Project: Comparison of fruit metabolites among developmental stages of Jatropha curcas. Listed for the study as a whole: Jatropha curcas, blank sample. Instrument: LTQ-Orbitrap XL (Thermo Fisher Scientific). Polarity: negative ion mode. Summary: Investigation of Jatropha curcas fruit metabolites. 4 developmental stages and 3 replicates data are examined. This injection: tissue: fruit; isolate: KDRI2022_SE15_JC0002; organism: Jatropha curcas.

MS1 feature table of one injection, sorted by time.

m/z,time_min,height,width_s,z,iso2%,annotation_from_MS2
285.061,17.39,2.0e6,8,1,-,
179.056,17.42,4.1e6,14,-,-,
577.134,17.45,2.4e6,9,1,4,
329.087,17.45,1.7e6,7,1,-,
207.059,17.51,1.0e6,57,-,-,
618.560,17.54,2.5e6,11,2,-,
1256.139,17.54,1.7e6,12,1,23,
425.165,17.57,1.5e6,9,1,-,
723.191,17.57,1.0e6,7,1,10,
395.072,17.60,1.3e6,9,1,-,
495.076,17.63,1.2e6,18,1,-,
323.134,17.66,1.2e7,9,1,1,
647.275,17.66,1.1e6,7,1,-,
179.056,17.71,3.9e6,14,-,-,
985.077,17.74,3.2e6,23,1,13,
143.035,17.74,1.9e6,12,1,-,
492.035,17.74,1.1e6,25,2,-,
807.088,17.77,2.9e6,11,1,9,
417.103,17.80,1.1e6,9,1,-,
425.165,17.83,1.4e6,7,1,-,
179.056,17.86,4.1e6,37,-,-,
189.077,17.86,1.9e6,9,1,-,
293.124,17.98,7.9e6,9,1,1,
681.093,17.98,1.6e6,23,1,7,
649.067,18.01,2.0e6,10,1,6,
663.082,18.01,1.9e6,14,1,6,
635.087,18.10,4.2e6,9,1,4,
581.150,18.24,3.7e7,15,1,5,
1163.307,18.24,3.0e6,10,1,19,
1125.089,18.26,4.2e6,10,1,17,
577.134,18.26,1.1e6,10,1,-,
436.088,18.35,1.9e6,6,1,-,
463.181,18.35,1.7e6,8,1,-,
1151.068,18.35,1.4e6,10,1,22,
163.040,18.35,1.2e6,5,-,-,
575.030,18.35,1.1e6,10,2,-,
465.103,18.40,1.1e7,16,1,2,
919.250,18.40,2.7e6,10,1,12,
675.192,18.45,4.8e7,8,1,8,C32H35O16-
803.202,18.45,1.1e7,10,1,8,
191.056,18.45,1.4e6,15,1,-,
739.244,18.45,1.2e6,8,1,8,
447.150,18.45,1.1e6,12,1,-,
337.092,18.48,5.7e7,12,1,1,
163.040,18.48,6.9e6,10,1,-,
987.167,18.48,2.5e6,12,1,15,
1013.291,18.48,1.1e6,7,1,11,
506.142,18.48,1.0e6,7,2,-,
686.201,18.51,1.6e6,15,1,7,
649.067,18.54,5.4e6,18,1,4,
631.056,18.54,1.2e6,18,1,8,
969.083,18.65,1.4e6,38,-,-,
179.056,18.68,4.4e6,23,-,-,
395.191,18.68,1.0e6,7,1,-,
348.102,18.71,4.6e6,48,1,4,
161.045,18.71,2.3e6,70,-,-,
633.072,18.74,1.6e6,7,1,-,
387.165,18.74,1.3e6,14,1,-,
1165.084,18.83,2.6e6,16,1,20,
573.033,18.86,1.1e6,16,2,-,
582.038,18.89,1.3e6,16,2,-,
611.160,18.92,1.1e6,17,1,7,
579.134,18.95,6.3e6,10,1,5,
335.077,18.97,7.7e6,10,1,1,
387.165,18.97,1.9e6,8,1,-,
1109.094,19.00,8.1e6,10,1,15,
289.071,19.00,7.6e6,10,1,1,
579.149,19.00,2.1e6,8,1,-,
554.043,19.00,1.9e6,10,2,-,
638.180,19.00,1.4e6,10,1,6,
367.103,19.14,4.6e6,10,1,-,
803.239,19.14,2.9e6,7,1,9,
471.105,19.14,2.3e6,8,1,27,
655.098,19.14,1.8e6,8,1,56,
481.134,19.17,2.6e7,8,1,3,
435.129,19.17,1.5e7,8,1,2,
871.265,19.17,7.2e6,7,1,9,
784.238,19.17,2.3e6,10,1,9,
427.181,19.20,2.9e6,10,1,2,
387.165,19.20,1.9e6,8,1,-,
965.052,19.20,1.5e6,8,1,15,
635.087,19.25,2.3e7,10,1,5,
179.056,19.25,4.1e6,10,-,-,
951.072,19.39,1.1e8,13,1,15,
1427.113,19.39,8.3e6,10,2,-,
987.049,19.39,1.3e6,13,1,29,
951.574,19.42,6.5e6,10,1,2,
475.032,19.42,5.9e6,15,2,-,
1030.084,19.50,2.8e6,9,2,-,
959.070,19.50,1.1e6,13,2,-,
1109.093,19.55,4.5e7,9,1,15,
1109.596,19.55,4.0e6,6,1,3,
1038.081,19.55,2.3e6,8,2,-,
967.067,19.58,1.7e7,9,1,10,
554.043,19.58,7.4e6,16,2,-,
483.030,19.58,3.2e6,13,2,-,
179.056,19.60,3.6e6,16,-,-,
1127.105,19.69,3.0e6,13,1,18,
427.181,19.71,1.7e6,10,1,-,
563.049,19.71,1.1e6,12,2,-,
179.056,19.77,4.0e6,37,-,-,
183.030,19.82,3.7e7,7,1,1,
532.138,19.85,2.5e6,14,1,4,
183.030,19.88,5.2e7,8,1,1,
563.139,19.88,2.2e7,8,1,4,
367.066,19.88,5.0e6,11,1,1,
1127.287,19.88,1.4e6,8,1,20,
787.098,19.95,1.1e6,9,1,12,
603.134,19.98,1.6e7,8,1,5,
449.108,19.98,9.2e6,16,1,2,
1133.094,19.98,1.4e6,9,1,19,
337.092,20.12,1.2e6,11,1,-,
475.032,20.15,2.3e6,19,2,-,
969.083,20.18,6.9e6,20,1,11,
351.129,20.18,2.3e6,9,1,-,
603.062,20.30,1.1e6,15,1,6,
1107.078,20.33,2.7e6,13,1,18,
466.027,20.33,1.2e6,28,1,-,
461.166,20.33,1.1e6,9,1,-,
562.041,20.36,8.6e6,13,2,-,
1125.089,20.36,7.9e6,13,1,15,
553.035,20.36,6.5e6,13,2,-,
585.043,20.36,1.3e6,12,2,-,
831.088,20.36,1.1e6,12,1,8,
861.063,20.39,1.9e6,35,1,11,
337.092,20.39,1.2e6,9,1,-,
815.057,20.39,1.0e6,36,1,12,
773.083,20.42,1.5e6,22,1,12,
439.181,20.50,1.0e7,10,1,2,
447.092,20.53,4.2e7,13,1,2,
895.192,20.53,2.2e7,8,1,10,
1343.292,20.53,2.1e6,6,1,26,
1103.083,20.56,1.2e7,22,1,15,
179.056,20.64,4.0e6,26,-,-,
551.038,20.64,2.6e6,15,2,-,
1165.083,20.82,1.7e7,11,1,14,
582.038,20.82,2.9e6,14,2,-,
1165.585,20.82,1.7e6,11,1,-,
573.033,20.82,1.6e6,16,2,-,
489.103,20.85,2.3e6,9,1,-,
447.092,20.90,1.9e7,11,1,2,
493.098,20.90,1.3e7,11,1,3,
895.192,20.90,7.5e6,9,1,11,
796.202,20.90,2.2e6,9,1,7,
667.062,20.90,1.4e6,9,1,55,
483.069,20.90,1.3e6,11,1,28,
661.067,20.93,2.1e6,14,1,7,
439.181,20.96,8.3e6,9,1,1,
393.176,20.96,1.3e6,9,1,-,
831.088,21.02,1.3e6,9,1,10,
483.030,21.11,6.6e6,32,2,-,
474.025,21.11,5.2e6,32,2,-,
465.019,21.11,3.6e6,30,2,-,
967.569,21.11,2.1e6,25,1,-,
509.223,21.18,2.2e6,9,1,-,
787.098,21.20,2.0e7,10,1,9,
958.063,21.23,1.2e6,29,2,-,
949.056,21.29,1.8e7,34,1,10,
1433.094,21.29,1.2e6,23,2,-,
967.067,21.32,3.8e7,36,1,12,
931.046,21.32,3.6e6,32,1,13,
489.103,21.44,6.8e6,11,1,3,
535.108,21.44,2.4e6,11,1,4,
595.166,21.50,1.1e6,11,1,4,
1165.084,21.53,7.8e6,11,1,16,
582.038,21.53,2.1e6,15,2,-,
476.040,21.62,1.7e6,9,2,-,
839.335,21.68,5.4e6,9,1,10,
793.329,21.71,1.1e6,9,1,-,
755.145,21.75,1.5e6,15,1,7,
179.056,21.78,4.7e6,31,-,-,
593.150,21.83,8.8e6,8,1,4,
903.330,21.83,1.5e6,8,1,-,
587.139,21.89,1.3e7,8,1,4,
567.207,21.89,1.4e6,8,1,-,
863.203,21.94,5.6e6,8,1,10,
873.320,21.94,1.6e6,9,1,-,
780.207,21.94,1.5e6,11,1,9,
617.150,21.94,1.2e6,11,1,5,
685.103,21.97,5.3e6,8,2,-,
901.156,21.97,1.5e6,6,2,-,
1155.161,21.97,1.1e6,8,2,-,
469.051,21.99,1.9e7,11,2,-,
939.109,21.99,1.8e7,9,1,10,
939.611,21.99,1.5e6,8,1,-,
169.014,21.99,1.4e6,12,1,-,
935.078,22.04,1.4e6,15,1,11,
467.035,22.07,8.2e6,8,2,-,
476.040,22.07,3.4e6,9,2,-,
509.223,22.07,1.6e6,11,1,4,
953.088,22.09,3.0e7,17,1,11,
431.098,22.17,5.0e7,11,1,2,
863.203,22.17,7.1e6,8,1,8,
909.208,22.17,1.2e6,8,1,12,
179.056,22.24,4.5e6,11,-,-,
453.197,22.39,2.8e6,9,1,-,
939.109,22.47,1.9e6,14,1,14,
447.092,22.50,3.3e6,9,1,2,
161.045,22.50,2.2e6,32,-,-,
493.097,22.50,1.6e6,9,1,-,
463.087,22.53,2.3e6,9,1,-,
570.056,22.59,2.1e6,9,2,-,
160.956,22.65,1.5e6,56,-,-,
179.056,22.71,5.9e6,28,-,-,
161.045,22.71,2.3e6,11,-,-,
441.197,22.71,1.1e6,9,1,-,
379.030,22.86,3.4e6,11,1,1,
567.170,22.86,2.4e6,9,1,-,
545.056,22.89,1.9e6,16,2,-,
545.186,22.92,1.1e6,9,1,-,
321.097,22.95,5.1e6,10,1,1,
1105.099,22.97,1.1e6,19,1,22,
300.998,23.03,1.6e7,15,1,1,
603.004,23.06,1.5e7,10,1,5,
565.191,23.14,1.4e6,8,1,-,
735.118,23.14,1.1e6,10,1,11,
433.113,23.17,1.0e7,12,1,2,
879.160,23.17,1.1e6,8,1,13,
449.108,23.20,6.6e6,10,1,2,
495.113,23.20,5.4e6,10,1,2,
623.160,23.20,2.3e6,10,1,5,
751.113,23.20,1.3e6,8,1,10,
577.154,23.20,1.0e6,10,1,-,
475.217,23.25,2.2e6,8,1,4,
545.128,23.34,1.4e6,9,1,-,
983.098,23.37,1.0e6,14,1,20,
179.056,23.57,6.1e6,19,-,-,
161.045,23.57,2.5e6,59,-,-,
417.212,23.78,1.7e6,9,1,-,
455.212,23.87,2.9e6,7,1,-,
451.040,23.96,1.1e6,18,2,-,
921.098,23.99,6.6e6,12,1,11,
179.056,24.02,6.4e6,32,-,-,
161.045,24.02,2.5e6,60,-,-,
415.102,24.05,2.5e6,9,1,-,
455.212,24.08,3.8e6,9,1,2,
183.030,24.16,2.2e6,12,1,-,
335.040,24.19,6.0e6,14,1,1,
979.067,24.25,7.2e6,11,1,11,
489.030,24.25,1.8e6,11,2,-,
405.176,24.34,1.9e6,11,1,-,
179.056,24.49,6.3e6,7,-,-,
755.108,24.49,1.8e6,9,1,8,
263.019,24.69,6.6e6,12,1,1,
493.227,24.81,1.4e6,11,1,-,
179.056,24.87,6.8e6,32,-,-,
697.139,25.19,1.3e6,9,1,9,
179.056,25.22,6.8e6,21,1,-,
161.045,25.43,2.4e6,177,-,-,
475.217,25.49,1.8e6,11,1,3,
415.102,25.72,2.3e6,9,1,-,
493.227,25.84,6.9e6,16,1,2,
551.102,25.87,4.2e6,9,1,4,
493.227,26.16,4.1e6,14,1,-,
489.269,26.34,2.6e6,11,1,3,
568.070,26.52,1.1e6,405,-,-,
179.056,26.58,7.0e6,25,1,-,
394.107,26.63,1.1e6,452,-,-,
160.956,26.93,2.3e6,229,-,-,
162.953,26.93,1.5e6,302,-,-,
348.101,26.96,6.2e6,881,-,-,
179.056,27.19,6.5e6,25,-,-,
160.956,27.40,2.1e6,30,-,-,
179.056,27.63,6.6e6,35,-,-,
179.056,27.69,5.8e6,11,-,-,
160.956,27.69,2.0e6,9,-,-,
161.045,28.02,2.1e6,95,-,-,
179.056,28.19,6.7e6,23,-,-,
179.056,28.34,5.3e6,12,-,-,
160.956,28.34,2.2e6,69,-,-,
230.985,28.55,1.4e6,16,1,-,
294.981,28.61,1.3e6,16,-,-,
179.056,28.96,6.4e6,35,-,-,
285.040,28.99,1.7e6,12,1,-,
162.953,29.40,1.5e6,132,-,-,
160.956,29.46,2.4e6,44,-,-,
459.222,29.52,1.7e6,11,1,-,
161.045,29.58,1.8e6,133,-,-,
655.441,29.75,1.9e6,8,-,-,
327.217,30.00,5.4e7,13,1,1,
655.441,30.00,1.6e7,10,1,6,
676.325,30.00,4.4e6,13,1,6,
363.193,30.00,2.2e6,13,1,31,
547.186,30.00,2.0e6,13,1,66,
761.459,30.03,1.1e6,13,1,9,
479.227,30.05,1.4e6,11,1,3,
179.056,30.31,5.5e6,9,-,-,
1259.270,30.43,1.1e6,35,1,-,
179.056,30.49,5.7e6,19,-,-,
978.409,30.72,4.1e6,9,1,14,
932.403,30.72,1.2e6,10,1,20,
433.235,30.95,1.0e7,149,1,-,
160.956,30.95,2.3e6,91,-,-,
179.056,30.98,5.3e6,36,-,-,
479.227,30.98,3.7e6,10,1,3,
763.474,31.29,1.6e6,13,1,9,
329.232,31.31,2.5e7,13,1,1,
659.472,31.31,2.7e6,8,1,8,
678.341,31.31,2.0e6,13,1,7,
549.201,31.31,1.3e6,12,1,50,
160.956,31.59,2.4e6,30,-,-,
179.056,31.82,4.5e6,12,-,-,
179.056,31.94,5.6e6,10,-,-,
344.978,31.94,1.3e6,12,1,-,
162.953,32.09,1.6e6,58,-,-,
160.956,32.20,2.7e6,33,-,-,
251.092,32.58,2.1e6,11,1,-,
179.056,32.64,5.0e6,9,-,-,
325.201,32.67,1.9e6,11,1,-,
179.056,33.00,5.0e6,23,-,-,
445.198,33.14,3.8e6,12,1,1,
507.271,33.29,1.2e6,34,1,4,
220.959,33.35,3.7e6,772,-,-,
160.956,33.50,2.7e6,69,-,-,
160.956,33.85,2.7e6,18,-,-,
179.056,33.91,4.3e6,19,-,-,
341.232,33.97,3.4e6,11,1,-,
161.045,33.97,1.2e6,179,-,-,
162.953,34.06,1.8e6,92,-,-,
160.956,34.20,2.6e6,11,-,-,
162.953,34.29,1.9e6,18,-,-,
327.217,34.38,2.4e6,12,1,2,
160.956,34.41,2.7e6,25,-,-,
179.056,34.50,4.8e6,41,-,-,
447.214,34.62,2.9e6,12,1,2,
179.056,34.79,4.3e6,34,-,-,
162.953,34.82,1.9e6,87,-,-,
875.324,34.94,1.1e6,414,-,-,
160.956,34.97,3.0e6,32,-,-,
697.210,35.00,1.3e6,411,-,-,
433.235,35.32,5.3e6,74,-,-,
218.962,35.41,5.9e6,882,-,-,C8H5Cl2O3-
434.238,35.41,1.0e6,69,-,-,
160.956,35.50,3.1e6,35,-,-,
207.059,35.50,2.1e6,412,-,-,
160.956,35.97,2.9e6,21,1,-,
220.959,36.06,3.6e6,112,-,-,
162.953,36.06,1.9e6,32,-,-,
481.255,36.23,7.5e6,30,1,-,
160.956,36.26,2.9e6,33,-,-,
309.206,36.29,3.3e6,12,1,2,
721.363,36.41,1.4e7,11,1,7,
1024.466,36.41,1.1e6,11,1,17,
449.229,36.65,2.8e6,12,1,2,
251.071,36.73,3.4e7,13,1,1,
503.148,36.73,6.3e6,10,1,5,
600.179,36.73,1.6e6,12,1,7,
287.047,36.73,1.3e6,12,1,26,
461.217,36.81,2.0e6,10,1,3,
1115.598,36.96,2.1e6,20,-,-,
765.486,37.01,6.0e7,15,1,9,
811.491,37.01,3.3e7,15,1,9,
721.460,37.01,6.2e6,13,1,7,
721.440,37.01,1.0e6,13,1,9,
985.455,37.04,6.0e6,19,1,52,
1114.595,37.04,3.4e6,20,-,-,
801.463,37.15,6.4e6,26,1,26,
721.363,37.15,2.7e6,11,1,7,
828.481,37.15,1.5e6,26,1,-,
309.206,37.38,1.3e7,12,1,1,C18H29O4-
658.315,37.41,1.0e6,12,1,7,
160.956,37.47,3.0e6,26,-,-,
218.962,37.85,5.3e6,68,-,-,
160.956,37.85,3.1e6,19,-,-,
474.261,37.88,9.1e6,10,1,2,
311.222,37.94,1.2e6,18,1,-,
461.216,37.97,1.4e6,14,1,4,
411.237,38.05,2.3e6,11,1,1,
309.206,38.14,2.1e6,25,-,-,
518.250,38.17,5.6e6,12,1,3,
179.056,38.32,2.8e6,186,-,-,
160.956,38.38,3.2e6,42,-,-,
445.234,38.50,2.3e6,32,1,2,
162.953,38.50,2.1e6,100,-,-,
474.261,38.56,2.0e6,11,1,-,
723.378,38.59,1.9e6,12,1,8,
593.271,38.67,8.1e6,14,1,4,
413.253,38.97,2.1e6,11,1,-,
160.956,39.08,3.3e6,23,-,-,
348.101,39.17,5.7e6,541,-,-,
218.962,39.17,5.7e6,612,-,-,
162.953,39.17,2.1e6,53,-,-,
311.222,39.26,9.2e6,12,1,1,
160.956,39.37,3.1e6,14,-,-,
309.206,39.52,1.4e7,10,1,1,
160.956,39.55,3.0e6,9,-,-,
220.959,39.63,3.6e6,378,-,-,
160.956,39.63,3.5e6,32,-,-,
875.323,39.78,1.1e6,542,-,-,
162.953,39.90,2.1e6,70,-,-,
309.206,40.05,4.2e6,13,1,1,
908.543,40.17,1.3e7,11,1,9,
898.515,40.17,3.4e6,13,1,23,
862.539,40.17,1.7e6,11,1,10,
832.528,40.17,1.4e6,13,1,11,
1211.647,40.17,1.2e6,15,1,23,
311.222,40.26,1.4e6,13,1,-,
699.379,40.29,2.5e6,11,1,8,
225.061,40.32,3.1e6,160,-,-,
476.277,40.49,7.3e6,14,1,3,
